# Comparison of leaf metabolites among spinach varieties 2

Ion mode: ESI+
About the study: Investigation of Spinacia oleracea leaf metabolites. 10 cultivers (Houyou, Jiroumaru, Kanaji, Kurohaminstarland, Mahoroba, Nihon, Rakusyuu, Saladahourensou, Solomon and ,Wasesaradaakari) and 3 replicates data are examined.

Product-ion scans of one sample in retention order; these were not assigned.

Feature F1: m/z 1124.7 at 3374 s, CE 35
ms2 <- data.frame(moz = c(1066.6, 1065.7, 1106.7, 1105.9, 995.7, 1096.7, 994.6, 1038.6),
  abundance = c(100.0, 33.1, 20.5, 10.4, 5.9, 3.7, 3.1, 3.0))

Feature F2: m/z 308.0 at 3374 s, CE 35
ms2 <- data.frame(moz = c(280.0, 244.1, 266.0, 201.9, 245.1, 175.1, 209.1, 208.0, 216.1, 180.1, 223.1, 238.1),
  abundance = c(100.0, 87.7, 52.7, 26.4, 11.5, 8.5, 7.7, 6.5, 2.6, 2.4, 2.3, 2.2))

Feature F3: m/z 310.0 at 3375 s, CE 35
ms2 <- data.frame(moz = c(282.0, 246.1, 267.9, 244.1, 204.1, 202.0, 245.1, 281.2, 247.1, 209.2, 177.1, 208.1, 211.2, 240.0),
  abundance = c(100.0, 61.5, 61.5, 27.7, 19.5, 10.9, 10.0, 9.7, 7.7, 6.5, 5.9, 5.6, 3.9, 3.6))

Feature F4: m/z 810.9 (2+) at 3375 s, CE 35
ms2 <- data.frame(moz = c(736.3, 737.0, 679.8, 680.5, 1164.5, 666.1, 722.7, 1165.6, 793.3, 787.9, 1065.6, 1221.6, 788.7, 727.6),
  abundance = c(100.0, 71.0, 41.7, 40.8, 25.1, 22.5, 18.5, 16.3, 13.1, 11.7, 10.1, 9.8, 8.2, 6.7))

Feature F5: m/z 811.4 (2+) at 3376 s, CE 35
ms2 <- data.frame(moz = c(737.0, 680.1, 736.3, 722.8, 788.2, 1165.5, 1164.5, 680.9, 666.5, 793.6, 728.0, 1065.6, 789.1, 801.8),
  abundance = c(100.0, 55.4, 37.9, 18.7, 18.0, 14.9, 13.4, 11.2, 10.7, 10.1, 9.4, 8.0, 7.6, 6.4))

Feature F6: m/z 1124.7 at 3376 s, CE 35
ms2 <- data.frame(moz = c(1065.7, 1066.7, 1105.6, 1106.7, 995.6, 994.6, 1038.7, 1095.7, 1037.6, 1096.7, 863.7),
  abundance = c(100.0, 90.1, 23.4, 22.6, 6.4, 6.3, 4.2, 4.0, 3.4, 2.8, 2.5))

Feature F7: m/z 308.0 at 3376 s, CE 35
ms2 <- data.frame(moz = c(280.0, 244.1, 266.0, 202.1, 245.2, 175.1, 208.1, 209.1, 180.1, 238.1, 216.1),
  abundance = c(100.0, 79.5, 46.0, 27.4, 11.4, 7.6, 7.5, 7.4, 3.0, 2.4, 2.3))

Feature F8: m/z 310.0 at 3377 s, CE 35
ms2 <- data.frame(moz = c(282.0, 267.9, 246.0, 244.1, 204.1, 247.2, 202.1, 245.1, 177.0, 209.1, 211.2, 208.1, 225.1, 175.0),
  abundance = c(100.0, 55.8, 53.9, 29.0, 17.8, 9.6, 9.3, 7.0, 5.2, 4.8, 4.3, 4.2, 3.4, 3.1))

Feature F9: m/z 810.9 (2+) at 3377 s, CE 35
ms2 <- data.frame(moz = c(736.6, 680.1, 788.2, 722.6, 1164.5, 666.2, 1165.5, 737.4, 680.9, 1221.6, 1065.5, 801.6, 994.5, 1066.5),
  abundance = c(100.0, 49.0, 20.4, 14.3, 14.2, 10.7, 9.4, 7.4, 6.9, 6.8, 6.1, 4.7, 4.6, 4.5))

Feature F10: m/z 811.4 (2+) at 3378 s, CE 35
ms2 <- data.frame(moz = c(736.7, 680.2, 737.5, 788.5, 1165.6, 666.2, 1164.6, 681.0, 723.1, 802.1, 787.9, 1222.6, 1065.6, 1166.6),
  abundance = c(100.0, 54.9, 28.0, 18.2, 17.3, 14.2, 13.4, 11.6, 10.9, 8.8, 6.9, 6.9, 6.6, 6.4))

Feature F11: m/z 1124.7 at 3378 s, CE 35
ms2 <- data.frame(moz = c(1066.6, 1065.7, 1106.7, 1105.7, 995.6, 994.6, 1038.6, 1096.6, 1095.6, 863.5),
  abundance = c(100.0, 59.6, 23.9, 13.7, 6.5, 5.0, 3.2, 3.0, 2.5, 2.0))

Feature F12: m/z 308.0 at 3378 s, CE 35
ms2 <- data.frame(moz = c(280.0, 244.1, 266.0, 202.0, 245.2, 175.1, 209.1, 208.1, 180.1, 216.1, 238.1, 223.1),
  abundance = c(100.0, 90.5, 50.4, 30.9, 12.7, 8.5, 8.4, 8.2, 3.2, 3.0, 2.7, 2.1))

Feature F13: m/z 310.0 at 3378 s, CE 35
ms2 <- data.frame(moz = c(282.1, 246.0, 268.0, 244.1, 204.0, 202.0, 177.1, 247.2, 209.2, 245.2, 208.2, 211.2, 180.1, 239.9),
  abundance = c(100.0, 61.6, 57.9, 24.7, 15.5, 9.0, 7.5, 7.3, 6.7, 5.1, 4.1, 4.1, 3.4, 3.2))

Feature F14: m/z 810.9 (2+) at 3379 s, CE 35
ms2 <- data.frame(moz = c(736.4, 680.1, 737.0, 1164.6, 666.1, 788.5, 787.8, 1065.5, 1165.6, 793.3, 722.4, 1222.6, 1221.5, 723.0),
  abundance = c(100.0, 82.8, 76.2, 22.5, 21.0, 16.5, 15.4, 15.0, 13.9, 13.1, 8.7, 8.0, 7.6, 6.4))

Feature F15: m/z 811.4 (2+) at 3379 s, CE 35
ms2 <- data.frame(moz = c(736.7, 680.2, 737.5, 788.2, 1165.6, 1164.6, 681.0, 666.2, 722.8, 802.0, 794.1, 1222.6, 1065.5, 1066.5),
  abundance = c(100.0, 51.7, 28.3, 19.5, 15.1, 13.6, 13.5, 13.5, 12.6, 10.2, 6.8, 6.5, 6.4, 6.4))

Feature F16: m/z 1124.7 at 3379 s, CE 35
ms2 <- data.frame(moz = c(1066.7, 1065.8, 1106.7, 995.7, 1105.9, 1038.6, 1096.7, 994.6, 1067.7),
  abundance = c(100.0, 38.9, 29.6, 7.7, 7.6, 4.8, 3.8, 2.8, 2.6))

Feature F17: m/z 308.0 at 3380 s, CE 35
ms2 <- data.frame(moz = c(280.0, 244.1, 266.0, 201.9, 245.2, 208.0, 209.1, 175.0, 180.0, 238.1, 216.0, 223.0),
  abundance = c(100.0, 89.9, 55.4, 31.1, 14.4, 9.1, 8.5, 8.3, 3.9, 3.1, 3.0, 2.0))

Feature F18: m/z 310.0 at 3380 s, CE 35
ms2 <- data.frame(moz = c(282.0, 246.1, 267.9, 244.1, 204.1, 202.0, 247.2, 245.1, 208.1, 209.1, 177.1, 240.1, 175.0, 210.1),
  abundance = c(100.0, 61.4, 49.6, 33.2, 19.1, 10.0, 8.4, 5.8, 5.7, 5.6, 4.5, 3.5, 2.8, 2.7))

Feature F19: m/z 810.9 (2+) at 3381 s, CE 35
ms2 <- data.frame(moz = c(736.6, 680.2, 788.1, 1164.6, 722.6, 1165.6, 665.9, 1065.5, 737.4, 1221.6, 793.2, 666.7, 1222.6, 1066.5),
  abundance = c(100.0, 57.7, 15.7, 14.6, 12.4, 9.3, 9.3, 7.9, 7.7, 7.0, 5.5, 5.2, 4.7, 4.5))

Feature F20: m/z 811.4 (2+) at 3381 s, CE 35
ms2 <- data.frame(moz = c(737.1, 680.4, 736.4, 1165.6, 788.3, 722.8, 666.3, 1164.6, 793.7, 789.1, 1222.6, 1066.4, 727.8, 1166.6),
  abundance = c(100.0, 51.8, 24.4, 15.8, 14.6, 12.4, 12.2, 10.3, 9.0, 8.0, 7.6, 6.8, 6.2, 4.7))

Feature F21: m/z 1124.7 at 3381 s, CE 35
ms2 <- data.frame(moz = c(1066.6, 1065.6, 1106.7, 1105.7, 995.7, 994.6, 1096.6, 1038.7, 1037.6, 1095.5, 864.6),
  abundance = c(100.0, 70.8, 23.4, 16.4, 6.7, 6.1, 4.6, 4.3, 3.1, 2.3, 2.1))

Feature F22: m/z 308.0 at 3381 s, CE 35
ms2 <- data.frame(moz = c(280.1, 244.1, 266.0, 202.1, 245.1, 175.1, 208.2, 209.2, 180.1, 238.0),
  abundance = c(100.0, 92.8, 49.4, 28.6, 11.7, 10.4, 9.2, 8.6, 3.9, 3.0))

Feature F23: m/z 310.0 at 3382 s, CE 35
ms2 <- data.frame(moz = c(282.0, 246.1, 267.9, 244.1, 204.0, 202.0, 247.1, 245.2, 209.1, 177.1, 208.1, 240.1, 211.1, 175.1),
  abundance = c(100.0, 56.0, 49.6, 28.3, 21.9, 9.4, 9.1, 8.1, 6.3, 6.2, 4.5, 4.0, 3.4, 3.2))

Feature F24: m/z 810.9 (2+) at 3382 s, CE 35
ms2 <- data.frame(moz = c(736.6, 680.1, 1164.5, 666.2, 788.0, 737.4, 1221.6, 793.2, 1165.5, 1065.4, 722.3, 788.9, 801.7, 723.0),
  abundance = c(100.0, 47.7, 18.1, 15.5, 13.5, 11.9, 9.1, 9.0, 8.5, 7.7, 7.4, 6.2, 5.8, 5.2))

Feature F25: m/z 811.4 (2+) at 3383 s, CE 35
ms2 <- data.frame(moz = c(736.8, 680.2, 737.6, 788.6, 1165.6, 681.0, 666.2, 722.7, 1164.6, 728.0, 1222.7, 802.1, 794.0, 1166.7),
  abundance = c(100.0, 51.3, 34.4, 27.1, 18.9, 15.4, 11.2, 10.2, 10.2, 9.3, 6.9, 6.9, 6.4, 6.2))

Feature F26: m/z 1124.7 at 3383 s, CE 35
ms2 <- data.frame(moz = c(1066.6, 1065.6, 1106.7, 1105.8, 995.7, 1096.6, 1038.6, 994.5),
  abundance = c(100.0, 35.4, 24.0, 8.6, 8.3, 3.7, 3.6, 3.0))

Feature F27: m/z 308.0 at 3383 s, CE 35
ms2 <- data.frame(moz = c(280.0, 244.0, 266.0, 201.9, 245.1, 175.0, 208.1, 209.2, 180.1, 238.1, 223.0),
  abundance = c(100.0, 89.4, 50.7, 28.9, 14.4, 8.4, 8.1, 7.1, 4.3, 3.1, 2.3))

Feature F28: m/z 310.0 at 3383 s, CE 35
ms2 <- data.frame(moz = c(282.0, 246.1, 267.9, 244.1, 204.0, 202.0, 245.4, 247.2, 209.2, 176.9, 210.1, 208.1, 174.9, 240.0),
  abundance = c(100.0, 54.2, 46.1, 28.7, 17.8, 10.4, 8.9, 6.8, 6.4, 4.7, 3.2, 3.0, 2.9, 2.4))

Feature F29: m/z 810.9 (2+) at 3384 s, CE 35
ms2 <- data.frame(moz = c(736.6, 679.8, 680.5, 788.1, 1164.5, 737.5, 722.4, 1165.5, 665.9, 1065.5, 1222.7, 723.1, 793.2, 666.7),
  abundance = c(100.0, 28.8, 27.1, 19.3, 16.7, 13.7, 9.8, 8.6, 8.5, 8.3, 7.8, 6.9, 6.7, 5.6))

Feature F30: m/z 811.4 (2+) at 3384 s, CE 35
ms2 <- data.frame(moz = c(737.1, 736.4, 680.1, 788.2, 1164.6, 1165.6, 666.6, 801.9, 681.0, 723.2, 793.3, 1065.5, 722.5, 728.2),
  abundance = c(100.0, 78.8, 74.0, 26.0, 24.4, 16.2, 12.9, 12.7, 11.4, 10.8, 10.4, 9.6, 9.2, 8.8))

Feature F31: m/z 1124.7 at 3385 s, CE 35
ms2 <- data.frame(moz = c(1066.7, 1065.7, 1106.7, 1105.7, 995.7, 994.7, 1038.7, 1096.8, 864.6, 1095.6),
  abundance = c(100.0, 53.7, 25.9, 12.2, 6.1, 4.1, 3.9, 3.4, 2.4, 2.2))

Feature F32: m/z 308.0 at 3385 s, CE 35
ms2 <- data.frame(moz = c(280.1, 244.0, 266.0, 202.0, 245.1, 175.0, 209.2, 208.1, 180.1, 238.1, 216.1),
  abundance = c(100.0, 89.6, 44.5, 30.0, 11.0, 9.2, 8.1, 7.7, 3.9, 3.0, 2.2))

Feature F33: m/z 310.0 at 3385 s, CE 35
ms2 <- data.frame(moz = c(282.0, 246.1, 267.9, 244.1, 204.0, 245.4, 202.1, 247.1, 209.1, 208.1, 176.9, 240.0, 211.2, 175.0),
  abundance = c(100.0, 51.1, 50.0, 30.5, 19.5, 10.7, 9.5, 8.9, 6.2, 5.2, 4.8, 3.4, 3.3, 2.5))

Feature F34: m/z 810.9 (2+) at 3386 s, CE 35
ms2 <- data.frame(moz = c(736.6, 680.5, 679.8, 1164.5, 788.2, 666.1, 1065.5, 1221.6, 1165.5, 722.4, 723.2, 737.5, 793.2, 801.7),
  abundance = c(100.0, 29.5, 27.1, 18.0, 17.0, 11.7, 9.5, 9.5, 9.4, 8.8, 7.2, 7.0, 6.9, 5.2))

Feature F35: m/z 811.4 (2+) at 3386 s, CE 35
ms2 <- data.frame(moz = c(736.7, 680.2, 737.5, 1165.5, 666.1, 788.1, 722.7, 1164.5, 788.9, 681.1, 802.0, 1065.5, 1066.5, 1221.5),
  abundance = c(100.0, 57.0, 25.9, 15.0, 14.1, 14.0, 13.7, 12.5, 11.4, 10.0, 8.9, 7.8, 7.7, 7.0))

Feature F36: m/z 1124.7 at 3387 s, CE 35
ms2 <- data.frame(moz = c(1066.6, 1065.6, 1106.6, 1105.6, 995.6, 994.6, 1038.7, 1096.7, 864.5, 1095.7),
  abundance = c(100.0, 49.3, 24.6, 10.3, 6.3, 3.7, 3.4, 2.9, 2.1, 2.0))

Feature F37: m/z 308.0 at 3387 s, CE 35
ms2 <- data.frame(moz = c(280.0, 244.1, 266.0, 202.0, 245.2, 175.1, 209.1, 208.1, 223.0, 180.1, 238.1, 216.1),
  abundance = c(100.0, 91.1, 48.3, 30.6, 14.3, 9.4, 9.1, 8.3, 3.2, 3.1, 3.1, 2.5))

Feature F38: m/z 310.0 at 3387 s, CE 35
ms2 <- data.frame(moz = c(282.1, 246.1, 267.9, 244.1, 204.1, 202.1, 247.1, 245.4, 177.1, 208.1, 209.1, 211.1, 180.0, 240.1),
  abundance = c(100.0, 61.3, 53.3, 29.2, 18.2, 10.1, 9.0, 7.8, 6.3, 4.9, 4.2, 3.2, 2.6, 2.4))

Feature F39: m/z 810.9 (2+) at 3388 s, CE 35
ms2 <- data.frame(moz = c(736.3, 737.2, 679.9, 680.5, 788.1, 1164.5, 722.6, 666.1, 1165.5, 1065.4, 793.6, 1221.7, 1066.5, 727.8),
  abundance = c(100.0, 89.2, 54.5, 45.8, 26.5, 26.3, 22.3, 20.4, 16.3, 14.7, 12.6, 11.1, 8.7, 8.0))

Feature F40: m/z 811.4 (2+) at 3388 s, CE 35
ms2 <- data.frame(moz = c(736.9, 680.2, 788.2, 722.8, 1165.5, 681.0, 1164.5, 666.6, 1222.5, 789.0, 1065.6, 728.1, 794.0, 801.8),
  abundance = c(100.0, 42.8, 15.3, 12.6, 12.3, 12.2, 10.1, 9.6, 7.8, 7.7, 5.8, 5.1, 5.0, 4.7))

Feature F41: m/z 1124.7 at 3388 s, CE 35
ms2 <- data.frame(moz = c(1066.6, 1065.6, 1106.7, 1105.7, 994.7, 995.6, 1038.7, 1096.8, 1095.7, 1037.6, 863.4, 864.5),
  abundance = c(100.0, 85.7, 26.1, 18.3, 8.3, 7.0, 5.2, 3.7, 3.4, 3.3, 2.6, 2.0))

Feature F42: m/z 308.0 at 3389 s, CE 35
ms2 <- data.frame(moz = c(280.0, 244.1, 265.9, 202.0, 245.2, 175.1, 209.2, 208.1, 238.0, 180.1, 216.1, 222.9),
  abundance = c(100.0, 92.4, 50.3, 29.6, 14.7, 10.1, 9.3, 7.1, 3.7, 3.7, 2.4, 2.4))

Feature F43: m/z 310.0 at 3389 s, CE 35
ms2 <- data.frame(moz = c(282.1, 246.0, 268.0, 244.1, 204.0, 247.0, 202.0, 209.2, 177.1, 208.1, 267.4, 245.0, 175.0, 240.0),
  abundance = c(100.0, 55.4, 44.2, 25.6, 16.7, 8.9, 8.6, 6.2, 4.7, 4.4, 4.1, 3.7, 3.4, 2.8))

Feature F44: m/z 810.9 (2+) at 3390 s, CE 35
ms2 <- data.frame(moz = c(736.6, 680.5, 679.8, 1164.5, 722.6, 788.6, 787.9, 737.5, 1165.5, 1221.6, 666.5, 665.9, 1065.4, 994.4),
  abundance = c(100.0, 28.4, 22.0, 18.0, 15.6, 10.6, 10.2, 9.5, 8.9, 6.9, 6.5, 6.1, 6.0, 5.3))

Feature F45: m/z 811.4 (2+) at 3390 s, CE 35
ms2 <- data.frame(moz = c(737.1, 736.3, 680.5, 679.8, 788.2, 1164.6, 666.2, 1165.5, 723.1, 1065.5, 722.5, 793.3, 801.8, 1221.6),
  abundance = c(100.0, 63.4, 46.6, 31.6, 22.7, 21.4, 17.8, 12.6, 11.4, 9.6, 8.9, 8.7, 8.2, 8.0))

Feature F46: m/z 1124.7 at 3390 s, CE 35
ms2 <- data.frame(moz = c(1066.6, 1065.6, 1106.7, 1105.6, 995.6, 1096.7, 1038.6, 994.6),
  abundance = c(100.0, 39.8, 25.0, 8.1, 6.8, 4.2, 3.4, 3.4))

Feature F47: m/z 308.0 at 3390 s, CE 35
ms2 <- data.frame(moz = c(280.0, 244.1, 265.9, 202.0, 245.2, 175.0, 209.1, 208.1, 180.1, 223.0, 238.1, 216.1),
  abundance = c(100.0, 89.4, 50.8, 30.2, 12.9, 10.5, 10.1, 7.1, 3.4, 3.0, 2.9, 2.3))

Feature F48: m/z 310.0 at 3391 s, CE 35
ms2 <- data.frame(moz = c(282.0, 246.1, 267.9, 244.1, 204.1, 245.4, 202.1, 247.2, 209.2, 177.0, 208.1, 211.3, 175.0, 225.0),
  abundance = c(100.0, 58.4, 54.7, 31.0, 17.7, 11.6, 9.9, 8.3, 6.2, 5.2, 4.8, 3.5, 3.1, 2.4))

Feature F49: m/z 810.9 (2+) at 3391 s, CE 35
ms2 <- data.frame(moz = c(736.6, 680.1, 788.1, 1164.5, 666.1, 1165.6, 1065.5, 793.2, 722.4, 1221.5, 680.9, 737.5, 723.2, 727.7),
  abundance = c(100.0, 45.9, 17.5, 15.7, 12.0, 10.0, 8.2, 7.2, 7.0, 6.8, 5.4, 5.1, 5.1, 4.5))

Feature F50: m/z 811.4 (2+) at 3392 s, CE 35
ms2 <- data.frame(moz = c(737.0, 680.2, 1165.6, 788.4, 722.8, 680.9, 666.3, 1222.5, 793.7, 1066.5, 1164.5, 723.6, 789.3, 802.1),
  abundance = c(100.0, 40.4, 14.3, 13.9, 13.3, 12.6, 9.2, 8.9, 7.9, 7.8, 7.5, 4.6, 4.5, 4.5))

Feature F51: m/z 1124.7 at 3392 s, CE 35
ms2 <- data.frame(moz = c(1065.7, 1066.6, 1106.7, 1105.7, 994.6, 995.7, 1095.7, 1038.7, 1037.7, 863.6, 1096.7),
  abundance = c(100.0, 99.1, 25.7, 21.7, 7.7, 7.6, 4.1, 3.9, 3.6, 3.5, 3.4))

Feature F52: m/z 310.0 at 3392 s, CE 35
ms2 <- data.frame(moz = c(282.0, 246.0, 268.0, 244.0, 204.1, 202.0, 247.0, 176.9, 209.1, 245.0, 208.1, 211.2, 240.1),
  abundance = c(100.0, 56.7, 55.4, 26.0, 18.3, 9.7, 7.5, 6.0, 5.8, 3.8, 3.5, 3.3, 2.5))

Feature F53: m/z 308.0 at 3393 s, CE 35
ms2 <- data.frame(moz = c(280.0, 244.1, 266.0, 202.1, 245.2, 209.1, 175.0, 208.0, 180.0, 238.0, 223.0),
  abundance = c(100.0, 89.9, 50.0, 29.0, 12.3, 9.8, 8.5, 6.9, 3.9, 3.3, 2.6))

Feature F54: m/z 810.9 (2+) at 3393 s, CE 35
ms2 <- data.frame(moz = c(736.6, 680.1, 788.1, 1164.6, 722.7, 1165.5, 1065.5, 665.8, 1221.6, 793.3, 666.5, 737.5, 681.0, 727.7),
  abundance = c(100.0, 49.0, 18.2, 16.2, 11.6, 8.9, 7.9, 7.4, 6.9, 6.4, 6.1, 5.4, 4.4, 3.9))

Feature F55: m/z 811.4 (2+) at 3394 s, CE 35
ms2 <- data.frame(moz = c(737.0, 736.3, 680.1, 788.2, 1164.5, 666.1, 1165.6, 680.9, 722.7, 793.7, 801.8, 1065.4, 1221.5, 1066.5),
  abundance = c(100.0, 64.1, 53.2, 25.1, 21.1, 18.9, 18.8, 16.9, 16.0, 10.7, 10.0, 10.0, 8.0, 7.5))

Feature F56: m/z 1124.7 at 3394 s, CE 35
ms2 <- data.frame(moz = c(1066.6, 1065.6, 1106.6, 1105.6, 994.6, 995.6, 1096.7, 1038.7, 1095.6, 1037.7, 1067.6, 863.6, 864.6),
  abundance = c(100.0, 83.1, 25.1, 18.9, 6.3, 6.1, 3.9, 3.9, 3.3, 2.8, 2.6, 2.5, 2.1))

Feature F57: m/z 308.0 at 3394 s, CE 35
ms2 <- data.frame(moz = c(280.0, 244.0, 265.9, 202.0, 245.1, 209.2, 208.1, 175.1, 180.1, 238.0),
  abundance = c(100.0, 81.8, 45.1, 27.2, 11.7, 8.0, 7.2, 7.2, 2.6, 2.6))

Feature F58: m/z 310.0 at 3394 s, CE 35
ms2 <- data.frame(moz = c(282.0, 246.0, 267.9, 244.1, 204.1, 202.0, 245.1, 247.1, 177.1, 209.1, 208.0, 211.2, 239.9, 210.1),
  abundance = c(100.0, 55.1, 52.5, 27.8, 18.3, 10.0, 8.7, 7.0, 5.3, 4.8, 4.7, 3.0, 3.0, 2.7))

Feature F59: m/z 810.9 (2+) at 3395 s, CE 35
ms2 <- data.frame(moz = c(736.6, 680.1, 1164.6, 666.1, 722.7, 737.4, 788.5, 787.9, 1065.5, 1221.6, 1165.5, 680.9, 793.2, 994.4),
  abundance = c(100.0, 48.3, 19.1, 12.3, 11.3, 10.9, 10.2, 8.5, 8.4, 7.6, 7.6, 5.8, 5.6, 5.6))

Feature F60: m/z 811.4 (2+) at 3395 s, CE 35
ms2 <- data.frame(moz = c(737.1, 736.4, 680.1, 1164.5, 788.6, 666.1, 1165.6, 787.9, 723.1, 793.2, 801.8, 681.1, 1065.5, 722.4),
  abundance = c(100.0, 89.7, 80.6, 26.3, 20.0, 18.2, 17.5, 15.6, 14.1, 12.7, 12.4, 12.0, 10.9, 9.7))

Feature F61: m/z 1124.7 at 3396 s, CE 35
ms2 <- data.frame(moz = c(1066.6, 1065.7, 1106.7, 1105.7, 995.7, 994.7, 1038.6, 1096.8, 1095.7, 863.4, 864.6, 1037.7),
  abundance = c(100.0, 73.0, 25.5, 15.9, 7.2, 4.8, 4.5, 3.6, 2.6, 2.3, 2.2, 2.1))

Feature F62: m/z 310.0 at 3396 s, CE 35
ms2 <- data.frame(moz = c(282.0, 267.9, 246.1, 244.1, 204.1, 202.0, 245.4, 209.1, 247.2, 177.0, 208.1, 240.1, 211.1, 210.0),
  abundance = c(100.0, 55.4, 49.9, 25.2, 20.0, 10.1, 8.9, 7.8, 7.4, 6.7, 4.6, 3.6, 3.3, 3.1))

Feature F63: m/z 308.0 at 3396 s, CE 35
ms2 <- data.frame(moz = c(280.0, 244.1, 266.0, 202.0, 245.1, 208.1, 175.1, 209.1, 180.2, 223.0, 216.1, 238.1),
  abundance = c(100.0, 79.3, 46.7, 30.6, 11.9, 7.8, 7.7, 6.0, 3.4, 2.3, 2.2, 2.2))

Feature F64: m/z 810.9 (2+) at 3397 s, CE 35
ms2 <- data.frame(moz = c(736.6, 680.1, 1164.5, 788.1, 666.1, 722.6, 793.2, 1065.6, 737.4, 1221.6, 1165.6, 727.7, 1222.6, 681.0),
  abundance = c(100.0, 52.9, 18.8, 17.6, 13.6, 10.2, 9.2, 9.0, 7.3, 7.0, 5.6, 5.1, 4.7, 4.4))

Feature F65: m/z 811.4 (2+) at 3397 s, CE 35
ms2 <- data.frame(moz = c(737.0, 736.3, 680.5, 679.8, 788.2, 666.1, 1164.6, 1165.6, 722.7, 793.6, 801.7, 1065.5, 1221.6, 1222.5),
  abundance = c(100.0, 61.1, 51.3, 28.3, 27.5, 18.7, 18.6, 17.8, 15.8, 10.1, 9.1, 9.1, 7.5, 6.7))

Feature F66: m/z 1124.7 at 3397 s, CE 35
ms2 <- data.frame(moz = c(1066.6, 1065.6, 1106.6, 1105.6, 995.6, 994.6, 1096.6, 1038.6, 1095.7, 864.6, 1037.7, 1062.7),
  abundance = c(100.0, 75.3, 25.7, 17.6, 6.4, 6.2, 4.2, 3.8, 2.9, 2.8, 2.7, 2.1))

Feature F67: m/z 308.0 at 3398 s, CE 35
ms2 <- data.frame(moz = c(280.0, 244.1, 265.9, 202.1, 245.1, 175.0, 209.1, 208.1, 180.1, 238.1, 223.0, 216.1),
  abundance = c(100.0, 87.9, 50.9, 27.5, 12.7, 10.1, 8.8, 6.8, 3.3, 3.3, 2.4, 2.4))

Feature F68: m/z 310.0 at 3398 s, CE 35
ms2 <- data.frame(moz = c(282.0, 246.1, 268.0, 244.1, 204.1, 247.1, 202.0, 209.1, 245.2, 177.1, 208.0, 240.1, 225.2, 175.1),
  abundance = c(100.0, 60.8, 56.5, 30.7, 17.9, 11.2, 10.2, 7.1, 6.0, 5.9, 5.2, 3.6, 3.5, 3.2))

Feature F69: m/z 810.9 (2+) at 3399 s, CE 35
ms2 <- data.frame(moz = c(736.4, 737.0, 679.8, 680.4, 1164.5, 666.1, 788.6, 722.6, 787.9, 1165.6, 793.2, 1221.5, 1065.5, 727.6),
  abundance = c(100.0, 76.9, 50.7, 36.6, 24.0, 23.7, 19.8, 19.5, 16.9, 15.7, 12.7, 10.4, 10.2, 8.5))

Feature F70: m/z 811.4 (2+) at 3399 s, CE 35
ms2 <- data.frame(moz = c(736.8, 680.3, 737.5, 788.4, 1165.6, 681.0, 723.1, 793.6, 666.2, 1164.6, 728.1, 1222.6, 1066.5, 801.9),
  abundance = c(100.0, 53.2, 35.7, 26.4, 19.5, 15.1, 14.3, 13.7, 11.7, 11.3, 8.2, 7.6, 7.1, 5.7))

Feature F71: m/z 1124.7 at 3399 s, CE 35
ms2 <- data.frame(moz = c(1066.6, 1065.6, 1106.7, 1105.7, 994.6, 995.6, 1037.6, 1038.6, 1096.6, 864.5, 1095.6, 863.5, 1067.7),
  abundance = c(100.0, 85.1, 20.9, 19.4, 6.4, 6.4, 3.5, 3.4, 3.3, 2.7, 2.3, 2.2, 2.1))

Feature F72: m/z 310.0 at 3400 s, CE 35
ms2 <- data.frame(moz = c(282.0, 246.1, 267.9, 244.0, 203.9, 247.1, 202.1, 245.2, 209.2, 177.1, 208.2, 240.2, 175.1),
  abundance = c(100.0, 49.2, 49.0, 22.4, 17.4, 9.4, 6.8, 6.4, 5.6, 4.3, 3.6, 2.7, 2.7))

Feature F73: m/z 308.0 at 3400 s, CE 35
ms2 <- data.frame(moz = c(280.0, 244.1, 266.0, 202.0, 245.2, 209.2, 208.0, 175.1, 238.1, 216.2, 223.0, 180.2),
  abundance = c(100.0, 79.7, 54.8, 26.5, 11.4, 9.1, 7.9, 7.6, 3.4, 2.5, 2.1, 2.0))

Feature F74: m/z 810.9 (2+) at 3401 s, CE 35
ms2 <- data.frame(moz = c(736.3, 737.0, 679.8, 680.5, 788.0, 1164.5, 722.7, 666.1, 1165.6, 1221.6, 727.8, 1065.5, 793.2, 801.6),
  abundance = c(100.0, 89.8, 47.0, 46.9, 41.0, 31.2, 24.7, 22.6, 13.9, 13.8, 13.2, 11.8, 6.9, 6.6))

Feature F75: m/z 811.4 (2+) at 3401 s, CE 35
ms2 <- data.frame(moz = c(737.0, 736.3, 680.1, 1164.5, 788.6, 1165.5, 666.2, 722.8, 680.9, 787.9, 793.2, 1221.7, 801.8, 1065.4),
  abundance = c(100.0, 69.7, 67.2, 20.8, 19.8, 18.9, 18.5, 18.5, 12.6, 12.4, 10.8, 10.6, 10.3, 9.2))

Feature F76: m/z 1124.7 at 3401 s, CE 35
ms2 <- data.frame(moz = c(1066.6, 1065.7, 1106.7, 1105.6, 994.6, 995.7, 1096.7, 1038.7, 1095.6, 1037.7, 863.5),
  abundance = c(100.0, 94.1, 25.7, 19.2, 8.0, 6.8, 3.3, 3.1, 3.0, 2.8, 2.4))

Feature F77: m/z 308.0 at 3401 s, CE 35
ms2 <- data.frame(moz = c(280.0, 244.1, 265.9, 202.1, 245.2, 175.0, 209.1, 208.2, 180.1, 222.9),
  abundance = c(100.0, 81.0, 53.8, 26.3, 11.9, 9.6, 8.3, 7.3, 3.7, 2.1))

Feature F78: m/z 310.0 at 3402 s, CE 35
ms2 <- data.frame(moz = c(282.0, 246.0, 268.0, 244.1, 204.0, 202.0, 245.2, 247.0, 177.0, 209.1, 208.1, 211.2, 240.0, 210.2),
  abundance = c(100.0, 62.6, 54.9, 27.2, 19.9, 10.9, 10.6, 10.1, 6.2, 6.1, 4.4, 3.8, 3.5, 3.2))

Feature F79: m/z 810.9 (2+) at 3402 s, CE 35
ms2 <- data.frame(moz = c(736.6, 680.0, 788.1, 1164.5, 737.4, 666.1, 1165.5, 1221.7, 722.4, 680.9, 723.1, 1065.5, 727.9, 793.3),
  abundance = c(100.0, 51.3, 19.7, 17.6, 16.6, 15.9, 8.4, 6.8, 6.8, 6.7, 6.5, 6.4, 5.2, 4.4))

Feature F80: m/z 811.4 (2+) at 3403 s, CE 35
ms2 <- data.frame(moz = c(736.7, 680.3, 737.5, 788.3, 1165.6, 681.1, 1164.6, 666.2, 802.0, 723.2, 1222.7, 789.1, 722.5, 793.7),
  abundance = c(100.0, 42.6, 33.9, 22.9, 19.3, 14.0, 13.9, 13.2, 10.5, 9.8, 8.3, 7.4, 7.3, 7.2))

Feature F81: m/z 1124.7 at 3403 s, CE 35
ms2 <- data.frame(moz = c(1066.6, 1065.6, 1106.7, 1105.7, 995.6, 994.6, 1096.7, 1095.7, 1038.6, 1037.6),
  abundance = c(100.0, 68.3, 21.7, 19.9, 6.2, 5.4, 3.9, 2.8, 2.5, 2.1))

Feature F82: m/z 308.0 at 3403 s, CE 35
ms2 <- data.frame(moz = c(280.0, 244.1, 266.0, 202.0, 245.1, 209.1, 208.1, 175.0, 180.1, 238.1, 216.1),
  abundance = c(100.0, 89.3, 50.4, 27.9, 12.8, 8.8, 7.6, 7.5, 3.5, 2.6, 2.3))

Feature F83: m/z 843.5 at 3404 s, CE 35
ms2 <- data.frame(moz = c(768.8, 761.1, 715.4, 763.6, 825.5),
  abundance = c(100.0, 95.2, 73.6, 56.4, 42.2))

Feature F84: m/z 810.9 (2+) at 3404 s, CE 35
ms2 <- data.frame(moz = c(736.3, 737.1, 679.9, 680.5, 1164.5, 788.1, 722.7, 666.1, 1165.5, 793.2, 1065.5, 1221.5, 994.4, 727.7),
  abundance = c(100.0, 70.7, 54.3, 38.7, 28.8, 25.2, 19.9, 16.6, 16.1, 14.2, 12.0, 11.3, 7.3, 5.9))

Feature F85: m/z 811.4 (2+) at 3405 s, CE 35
ms2 <- data.frame(moz = c(736.7, 680.5, 737.6, 679.8, 788.3, 1164.5, 1165.5, 722.7, 801.8, 1065.5, 1221.5, 666.3, 793.1, 1222.6),
  abundance = c(100.0, 32.5, 23.6, 21.1, 17.2, 14.4, 13.4, 11.7, 6.6, 6.3, 5.9, 5.8, 5.6, 5.3))

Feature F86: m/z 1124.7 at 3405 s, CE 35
ms2 <- data.frame(moz = c(1066.7, 1065.7, 1106.7, 1105.6, 995.6, 994.6, 1038.7, 1096.6, 1095.6, 1037.7, 1067.6, 864.6),
  abundance = c(100.0, 71.2, 27.3, 15.0, 7.3, 5.1, 4.8, 3.5, 2.8, 2.8, 2.7, 2.0))

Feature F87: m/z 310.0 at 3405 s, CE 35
ms2 <- data.frame(moz = c(282.0, 267.9, 246.1, 244.1, 204.0, 247.1, 202.0, 245.3, 177.1, 209.2, 208.1, 211.1, 240.0, 175.0),
  abundance = c(100.0, 59.4, 57.0, 30.9, 23.2, 11.1, 10.7, 9.3, 6.8, 4.9, 3.7, 2.7, 2.6, 2.5))

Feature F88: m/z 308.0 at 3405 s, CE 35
ms2 <- data.frame(moz = c(280.1, 244.1, 266.0, 202.0, 245.0, 209.2, 175.0, 208.1, 180.2, 238.0),
  abundance = c(100.0, 91.6, 50.8, 29.7, 11.4, 9.4, 9.0, 8.2, 3.5, 3.3))

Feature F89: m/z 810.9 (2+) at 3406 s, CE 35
ms2 <- data.frame(moz = c(736.6, 679.8, 680.5, 788.2, 1164.6, 722.7, 737.5, 666.0, 793.3, 1165.6, 1221.6, 1065.5, 727.8, 1066.6),
  abundance = c(100.0, 33.5, 31.6, 22.2, 19.6, 14.3, 12.0, 11.0, 10.0, 8.9, 6.8, 6.6, 5.3, 5.3))

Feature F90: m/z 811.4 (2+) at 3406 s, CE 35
ms2 <- data.frame(moz = c(736.7, 680.5, 737.5, 679.8, 666.2, 1165.5, 788.3, 722.9, 1164.6, 789.0, 802.0, 1066.5, 1222.5, 1065.6),
  abundance = c(100.0, 41.9, 27.4, 15.2, 14.9, 14.9, 14.0, 12.3, 11.5, 8.0, 7.9, 7.2, 6.4, 5.8))

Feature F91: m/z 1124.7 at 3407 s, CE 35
ms2 <- data.frame(moz = c(1066.6, 1065.7, 1106.7, 1105.7, 995.7, 994.7, 1038.7, 1096.7, 864.6),
  abundance = c(100.0, 37.8, 26.0, 9.3, 6.6, 4.0, 3.3, 3.3, 2.3))
